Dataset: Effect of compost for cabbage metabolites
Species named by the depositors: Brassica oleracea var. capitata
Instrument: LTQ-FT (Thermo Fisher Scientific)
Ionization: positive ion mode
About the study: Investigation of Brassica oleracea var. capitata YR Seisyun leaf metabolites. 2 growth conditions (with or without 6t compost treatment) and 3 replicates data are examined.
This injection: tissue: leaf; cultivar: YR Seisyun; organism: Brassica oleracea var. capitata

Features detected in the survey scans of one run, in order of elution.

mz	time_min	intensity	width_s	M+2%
315.093	41.84	1.3e4	21	-
758.569	41.84	1.1e4	18	-
376.021	41.84	9.6e3	38	-
561.819	41.84	7.9e3	46	-
345.282	41.88	1.3e4	23	-
341.251	41.88	1.0e4	13	-
640.285	41.94	9.4e3	14	-
1134.742	41.94	8.9e3	18	-
1139.579	41.94	8.8e3	13	-
382.039	41.94	7.9e3	30	-
376.052	41.94	7.5e3	25	-
811.875	41.94	7.5e3	16	-
249.206	41.97	1.5e4	36	-
189.015	41.97	1.4e4	52	-
633.376	41.97	1.2e4	79	-
304.636	41.97	1.1e4	175	-
537.149	41.97	9.6e3	30	-
117.590	42.00	1.1e4	71	-
834.408	42.00	7.2e3	18	-
562.344	42.03	8.6e3	20	-
315.093	42.06	1.6e4	13	-
1120.647	42.06	1.0e4	22	-
223.519	42.09	9.4e3	15	-
610.210	42.12	1.1e4	22	-
223.522	42.12	9.5e3	15	-
540.927	42.12	7.0e3	23	-
253.086	42.15	1.7e4	11	-
1104.705	42.15	1.4e4	149	-
559.364	42.15	1.1e4	46	-
1140.572	42.15	8.6e3	14	-
381.035	42.18	4.0e4	20	-
1118.764	42.18	1.2e4	54	-
383.367	42.18	9.9e3	75	-
379.045	42.18	9.5e3	11	-
609.237	42.18	9.2e3	59	-
378.018	42.18	8.9e3	16	-
583.414	42.21	3.3e4	25	-
266.232	42.21	3.1e4	78	-
339.345	42.21	3.0e4	9	-
405.196	42.21	1.1e4	11	-
304.646	42.21	8.7e3	25	-
812.418	42.24	1.0e4	29	-
405.447	42.24	9.5e3	11	-
1124.754	42.26	1.2e4	41	-
235.185	42.26	9.0e3	49	-
834.408	42.26	8.7e3	13	-
1139.565	42.26	8.4e3	13	-
1125.601	42.26	7.6e3	12	-
1124.722	42.29	1.8e4	156	-
522.355	42.29	1.3e4	13	-
341.250	42.29	9.3e3	14	-
339.345	42.32	3.1e4	7	-
308.000	42.32	2.9e4	45	-
382.030	42.32	2.5e4	9	-
480.308	42.32	2.1e4	11	-
249.206	42.32	1.6e4	7	-
726.377	42.32	1.5e4	20	-
189.015	42.32	1.3e4	37	-
343.266	42.32	6.6e3	17	-
235.036	42.36	1.9e4	7	-
345.282	42.36	1.7e4	28	-
253.086	42.36	1.5e4	13	-
223.524	42.36	1.3e4	22	-
304.645	42.36	9.5e3	32	-
610.273	42.42	1.6e4	21	-
308.000	42.45	2.2e4	15	-
697.480	42.45	1.2e4	13	-
464.130	42.45	1.1e4	9	-
1102.619	42.45	9.6e3	82	-
188.019	42.48	2.3e4	38	-
383.367	42.48	9.8e3	11	-
595.472	42.48	8.1e3	19	-
188.016	42.51	2.5e4	23	-
377.046	42.51	1.0e4	50	-
381.027	42.51	6.9e3	41	-
253.086	42.54	1.5e4	10	-
540.604	42.54	1.5e4	42	-
723.459	42.54	1.4e4	103	-
640.285	42.54	8.8e3	19	-
469.339	42.54	7.7e3	43	-
610.211	42.54	6.8e3	12	-
1101.618	42.58	2.0e4	28	-
309.997	42.58	1.8e4	19	-
405.196	42.61	1.2e4	28	-
810.957	42.61	8.9e3	45	-
540.621	42.64	1.1e4	17	-
190.014	42.64	1.0e4	14	-
727.349	42.64	1.0e4	21	-
758.570	42.64	1.0e4	76	-
1142.656	42.64	1.0e4	17	-
559.363	42.68	8.3e3	31	-
378.018	42.68	7.7e3	31	-
188.021	42.71	2.2e4	21	-
565.350	42.71	1.7e4	103	-
327.271	42.71	1.7e4	29	-
579.366	42.71	1.3e4	25	-
389.111	42.71	1.2e4	89	-
376.021	42.71	8.5e3	21	-
309.997	42.74	2.2e4	17	-
726.377	42.74	1.3e4	37	-
